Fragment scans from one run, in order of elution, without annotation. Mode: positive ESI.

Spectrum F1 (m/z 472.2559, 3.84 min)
strong (>30%): 472.2564
medium (5-30%): 233.0733 470.2458 265.1418 469.2432
weak (<5%): 131.0864

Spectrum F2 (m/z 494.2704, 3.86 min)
strong (>30%): 494.2700
weak (<5%): 491.2595 491.7571 177.1130 492.2563 144.0775 133.0852 248.9599 221.1391

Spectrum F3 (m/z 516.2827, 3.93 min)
strong (>30%): 516.2814
medium (5-30%): 211.1678 193.1595 109.0996 151.1486 127.0388 514.2716

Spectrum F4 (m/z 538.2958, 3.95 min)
strong (>30%): 538.2958
weak (<5%): 535.2804 133.0853 535.7859 536.7837 144.0737 177.1125

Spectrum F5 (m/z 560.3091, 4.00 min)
strong (>30%): 560.3090
weak (<5%): 349.2041 337.1060 237.1071 351.2167 347.1616 133.0841 355.1504 557.3067

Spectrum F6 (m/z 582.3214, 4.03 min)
strong (>30%): 582.3225
weak (<5%): 579.3112 580.2971 237.1045 133.0862 177.0577 89.0589

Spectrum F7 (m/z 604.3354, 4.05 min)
strong (>30%): 604.3354
weak (<5%): 133.0843 601.3243 89.0577 602.3343 177.1116 337.1027

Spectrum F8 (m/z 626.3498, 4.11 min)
strong (>30%): 623.0314
medium (5-30%): 626.3467 624.0333 541.0105
weak (<5%): 478.9911 559.0181 622.0263 540.0068 415.9717 133.0861 477.9944

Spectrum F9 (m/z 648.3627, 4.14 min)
strong (>30%): 648.3616
medium (5-30%): 337.1041
weak (<5%): 645.3463 645.2999 645.8354

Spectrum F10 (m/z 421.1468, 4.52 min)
strong (>30%): 421.1443
medium (5-30%): 419.2375 105.0310 419.2012 114.0635
weak (<5%): 163.0765

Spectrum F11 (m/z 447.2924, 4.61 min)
strong (>30%): 447.2941
medium (5-30%): 160.9895 178.9988 197.0101 261.1098
weak (<5%): 375.2180

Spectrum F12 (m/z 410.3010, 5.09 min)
strong (>30%): 114.0654
medium (5-30%): 410.2986 295.2270 115.0663

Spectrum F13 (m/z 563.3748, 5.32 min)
strong (>30%): 563.3763
medium (5-30%): 227.1284 561.3397
weak (<5%): 397.2222 125.0970 323.2366

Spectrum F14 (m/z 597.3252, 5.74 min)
strong (>30%): 597.3264
medium (5-30%): 409.2183 595.3443 437.2100 211.0926 410.2218
weak (<5%): 227.1266 387.2408 438.2222 125.0958 395.2028 123.0788 171.0985

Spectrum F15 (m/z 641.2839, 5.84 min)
strong (>30%): 453.1792 641.2839 227.1264
medium (5-30%): 454.1824 471.1910 228.1321 227.0587 245.0710 397.1568 455.1786 153.0884 415.1635 263.0779 639.3375
weak (<5%): 472.1980 301.0943 381.1307 283.0847 398.1588 189.1113 639.3896 439.1651

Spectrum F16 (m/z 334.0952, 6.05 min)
strong (>30%): 149.0586 105.0324 160.9900
medium (5-30%): 179.0006 197.0111 150.0623 106.0361 249.0420 267.0531
weak (<5%): 215.0208 77.0383 161.9932 180.0041

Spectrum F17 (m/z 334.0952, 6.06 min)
strong (>30%): 149.0587 105.0326 160.9902
medium (5-30%): 179.0008 197.0108 150.0623 249.0424 215.0214 106.0356
weak (<5%): 267.0523 161.9936 77.0381 180.0053

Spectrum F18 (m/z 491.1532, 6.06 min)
strong (>30%): 334.0952 149.0587 105.0324 475.1064
medium (5-30%): 371.0798 160.9901 476.1098 179.0007 335.0979 249.0429 150.0620 267.0535 197.0112 372.0837 389.0908
weak (<5%): 106.0358 345.0641 327.0537 353.0684 273.0761 477.1100 215.0222

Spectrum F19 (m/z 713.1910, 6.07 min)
strong (>30%): 399.0750
medium (5-30%): 337.1038 400.0783 417.0846 371.0785 338.1069
weak (<5%): 149.0601 249.0428 160.9897 401.0794 372.0851 267.0529 389.0904 418.0914

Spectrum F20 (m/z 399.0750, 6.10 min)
strong (>30%): 355.2141 373.2274 337.2048 160.9901 149.0580
medium (5-30%): 178.9980 379.3122 197.0090 338.2089 399.0714 356.2245 361.2318 374.2299 339.2013 150.0628 249.0361 319.1934 371.0775 181.0809 105.0313 161.9934 391.2347

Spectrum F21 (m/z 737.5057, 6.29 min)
strong (>30%): 737.5006
medium (5-30%): 735.4905 735.3951 735.3312

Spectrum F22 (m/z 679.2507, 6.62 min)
strong (>30%): 337.1040 365.1353
medium (5-30%): 338.1096 366.1379
weak (<5%): 339.1100 337.2023 676.4075 367.1427

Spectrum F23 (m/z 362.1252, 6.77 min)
strong (>30%): 105.0321 163.0734
medium (5-30%): 160.9893 178.9998 197.0101 243.0965 106.0350
weak (<5%): 164.0770 215.0219 161.9939 277.0722

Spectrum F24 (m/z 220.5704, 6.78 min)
strong (>30%): 160.9882 179.0004 105.0319
medium (5-30%): 197.0085 180.0029 147.9803 116.9967 161.9957 95.0470 92.9998 215.0203 194.9703 132.9725 181.0385 106.0353

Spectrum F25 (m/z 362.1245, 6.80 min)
strong (>30%): 105.0317 163.0733 160.9890
medium (5-30%): 179.0001 243.0965 197.0104 106.0348 215.0195
weak (<5%): 164.0765 180.0025 77.0382

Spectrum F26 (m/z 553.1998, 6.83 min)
strong (>30%): 553.2003 333.0906
medium (5-30%): 431.1661 551.3134 551.6473 550.3099
weak (<5%): 551.5689 432.1686 334.0972 105.0315 365.1334 210.1138 177.1297 102.0625 227.1245 89.0591 163.0726 247.2024 337.1987

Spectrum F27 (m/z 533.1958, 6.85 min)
strong (>30%): 503.1325 163.0730 105.0313 362.1226 381.0980 399.1090 504.1351
medium (5-30%): 301.1053 521.1417 160.9893 164.0766 178.9987 382.0989 319.0469 363.1273 400.1128 505.1371 283.0219 301.0348 197.0087 522.1472
weak (<5%): 240.0864

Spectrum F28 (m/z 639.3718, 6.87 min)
strong (>30%): 639.3696
medium (5-30%): 637.3629
weak (<5%): 637.6981 133.0830 177.1101 89.0589 247.2033 451.2279 365.1335 121.0640 495.2564 366.1357 407.2028 184.0732 636.4301 343.2167 363.1721 144.0730 147.0787 221.1353 319.1884 199.0913

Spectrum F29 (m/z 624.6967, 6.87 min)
strong (>30%): 622.0244 624.6936
medium (5-30%): 623.0269 540.0026
weak (<5%): 477.9857 558.0137 475.9892 393.9697 455.9851 622.6884

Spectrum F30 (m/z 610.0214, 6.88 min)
strong (>30%): 610.0188
medium (5-30%): 608.0135 608.3474
weak (<5%): 133.0834 121.0625 89.0581 451.2267 177.1104 144.0753 407.2007 165.0903 124.0785 247.2035 291.2299 495.2533 199.0923 539.2788 375.1930 149.0926 102.0659 221.1356 146.0926

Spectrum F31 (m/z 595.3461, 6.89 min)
strong (>30%): 595.3432
medium (5-30%): 593.3366 593.6719
weak (<5%): 133.0845 89.0592 121.0621 177.1096 247.2021 551.3145 451.2258 407.1999 144.0755 233.0677 166.0885 87.0421 291.2296 165.0891 495.2513 147.0796 507.2789 124.0790 155.0970

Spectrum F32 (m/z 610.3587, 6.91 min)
strong (>30%): 610.3558
medium (5-30%): 608.0151 608.6807 565.9977 608.3524
weak (<5%): 133.0849 607.4294 566.3323 566.6665 89.0591 407.1979 277.0944 177.1094 247.2033 144.0762 121.0623 495.2544 147.0801 189.0424 571.3224 607.3339 233.0702

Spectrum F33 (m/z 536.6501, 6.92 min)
strong (>30%): 536.6485
medium (5-30%): 534.6434 534.9756
weak (<5%): 534.3389 89.0594 133.0860 534.8427 121.0638 375.2006 407.2051 177.1125 495.2609 233.0700 247.2051 451.2317 287.1458 271.1530 111.0414 485.2627 199.0954 166.0896 277.0969

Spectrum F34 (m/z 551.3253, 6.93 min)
strong (>30%): 551.3242
medium (5-30%): 549.3182 549.6520
weak (<5%): 133.0860 451.2335 121.0637 89.0583 271.1523 407.2036 495.2559 165.0897 277.0966 233.0697 102.0665 463.2513 177.1120 166.0883 247.2068 189.0421 287.1479 331.1788 243.1167

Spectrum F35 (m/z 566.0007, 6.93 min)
strong (>30%): 565.9991
medium (5-30%): 563.9925 564.3301 133.0859
weak (<5%): 563.4097 89.0592 121.0637 233.0676 407.2068 451.2283 521.9791 562.4103 522.3065 393.2147 165.0894 419.2312 189.0419 405.2057 147.0800 495.2565 183.0993 534.3369

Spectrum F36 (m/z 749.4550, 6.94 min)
strong (>30%): 749.4528
weak (<5%): 133.0858 177.1120 89.0596 247.2060 291.2324 746.4430 746.9482 121.0644 166.0902 747.4571 165.0913

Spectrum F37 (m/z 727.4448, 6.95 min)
strong (>30%): 727.4438
weak (<5%): 133.0865 89.0605 291.2346 177.1136 724.4327 724.9343 247.2093 725.4333

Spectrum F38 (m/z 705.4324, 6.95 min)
strong (>30%): 705.4300
weak (<5%): 133.0862 702.4216 177.1129 89.0596 702.9194 247.2078 121.0650 291.2356 662.3742

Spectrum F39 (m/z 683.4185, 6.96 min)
strong (>30%): 683.4162
weak (<5%): 133.0861 89.0601 247.2075 680.9073 680.4072 177.1131 121.0650 291.2349 681.4095 640.3610

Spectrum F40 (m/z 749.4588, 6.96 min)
strong (>30%): 749.4569
weak (<5%): 683.4164 683.9179 133.0859 177.1123 746.9554 291.2355 89.0597 705.4291 746.4539 706.4293 147.0808 247.2074 684.4159 102.0683

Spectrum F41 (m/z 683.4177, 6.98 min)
strong (>30%): 683.4164
weak (<5%): 133.0865 680.9120 680.4066 89.0603 247.2076 177.1139

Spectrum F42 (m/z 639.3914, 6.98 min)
strong (>30%): 639.3898
weak (<5%): 636.3802 133.0864 121.0649 89.0591 177.1134 636.8825 596.3361 247.2074 637.3781 291.2343

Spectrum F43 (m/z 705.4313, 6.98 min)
strong (>30%): 705.4302
weak (<5%): 133.0870 702.4224 639.3888 639.8915 177.1131 247.2071 365.1380 121.0660 703.4232 702.9243 89.0599 661.4024 291.2359

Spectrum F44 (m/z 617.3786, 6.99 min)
strong (>30%): 617.3758
weak (<5%): 540.0120 133.0861 614.3673 477.9929 89.0603 247.2066 558.0200 614.8682 574.3229 121.0650 393.9746 476.0000 291.2355 615.3714 177.1132 455.9920

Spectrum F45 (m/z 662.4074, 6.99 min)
strong (>30%): 662.4068
weak (<5%): 133.0862 659.4033 121.0651 89.0596

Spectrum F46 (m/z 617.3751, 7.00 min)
strong (>30%): 617.3741
weak (<5%): 540.0106 614.3644 477.9946 558.0201 614.8654 393.9725 475.9973 133.0862 455.9913 615.3625 247.2075 121.0634 89.0595 415.9738 413.9781

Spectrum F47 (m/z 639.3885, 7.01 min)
strong (>30%): 639.3872
weak (<5%): 636.3765 133.0855 636.8796 637.3722 177.1129 89.0596 247.2086 596.8309 121.0641 365.1369

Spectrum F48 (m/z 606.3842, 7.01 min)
strong (>30%): 573.3479 573.8497 574.3516
medium (5-30%): 407.2073 451.2334 247.2066 133.0865 495.2614 89.0593 603.3647 604.6869 581.3287 121.0641 144.0782 604.3486 291.2353 603.8525 452.2376 602.8527 165.0948 580.6782 233.0733

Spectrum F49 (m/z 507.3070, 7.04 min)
strong (>30%): 507.3067
weak (<5%): 121.0654 504.3003 505.3044 133.0861 504.7963 464.2560 287.1493 247.2099 165.0906 257.1379 243.1199 331.1744 375.1978 147.0831 93.0678 317.1602 246.1055 463.2511 177.1156 451.2379

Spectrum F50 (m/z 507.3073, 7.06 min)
strong (>30%): 507.3068
weak (<5%): 504.2994 89.0594 331.1773 121.0656 505.2932 271.1551 504.8020 464.2514 444.7380 214.1126 133.0861 419.2287 287.1448 371.2192 177.1119 135.1160 315.1879 505.8015 199.0985 247.2080 87.0444

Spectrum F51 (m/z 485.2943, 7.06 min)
strong (>30%): 485.2936
medium (5-30%): 482.7880 482.2837
weak (<5%): 121.0652 133.0869 287.1487 341.3050 169.0830 271.1493 419.2314 165.0922 89.0578 111.0458 422.7166 199.1012 145.0171 247.2056 186.0829 306.1381 422.2259 187.0962

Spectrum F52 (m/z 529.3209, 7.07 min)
strong (>30%): 529.3199
medium (5-30%): 526.6448 526.9828
weak (<5%): 526.3159 527.3253 165.0928 375.1995 89.0536 121.0676

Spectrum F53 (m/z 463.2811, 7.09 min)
strong (>30%): 463.2851
medium (5-30%): 433.2003 397.1734 379.1641 461.2939 415.1860 460.2722 380.1630

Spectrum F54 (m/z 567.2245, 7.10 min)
strong (>30%): 567.2231
medium (5-30%): 347.1128 563.8624 564.3632 445.1857 564.4117 565.3800 348.1130
weak (<5%): 565.3293 446.1882 564.8597 233.0803 541.6521 447.1956 166.0897 133.0897 349.1198

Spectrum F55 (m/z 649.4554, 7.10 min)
strong (>30%): 649.4554
weak (<5%): 646.3851 646.8926 647.3899 617.3766 337.1050 617.8722 133.0851 629.7000 69.0698

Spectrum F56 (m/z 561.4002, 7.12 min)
strong (>30%): 561.4022
weak (<5%): 385.1791 133.0863 558.8234 559.3543 89.0590 541.3376

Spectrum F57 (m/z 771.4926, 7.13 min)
strong (>30%): 771.4948
weak (<5%): 734.4462 735.4623 385.1800 177.1130 734.9510 133.0862 769.4618

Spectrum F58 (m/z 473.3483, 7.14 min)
strong (>30%): 473.3483
weak (<5%): 381.3199 471.3315 428.3289 427.3199

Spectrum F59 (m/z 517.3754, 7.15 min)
strong (>30%): 517.3742
weak (<5%): 385.1811 515.3652 449.1747 89.0574 277.0996 515.3029 121.0649 395.1415 133.0856

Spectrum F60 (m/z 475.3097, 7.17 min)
strong (>30%): 473.3480 475.3085
weak (<5%): 472.3041

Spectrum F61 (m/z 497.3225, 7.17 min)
strong (>30%): 497.3227
weak (<5%): 494.3077 415.1837 379.1660 397.1722 495.3185 133.0847 89.0585 494.8095 385.1834 433.1998

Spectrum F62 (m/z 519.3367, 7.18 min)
strong (>30%): 519.3356 517.3754
weak (<5%): 516.3254 133.0858 85.1007

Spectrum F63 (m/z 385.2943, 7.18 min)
strong (>30%): 385.2946
weak (<5%): 321.2146 339.2210 227.1051

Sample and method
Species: Homo sapiens
MS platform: maXis
Method: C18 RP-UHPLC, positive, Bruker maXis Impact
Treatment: before probiotic supplement
Material: vaginal swab
Clinical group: pregnant
Project: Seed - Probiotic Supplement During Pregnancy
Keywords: vaginal swabs, rectal swabs, urine, probiotic, pregnant
Repository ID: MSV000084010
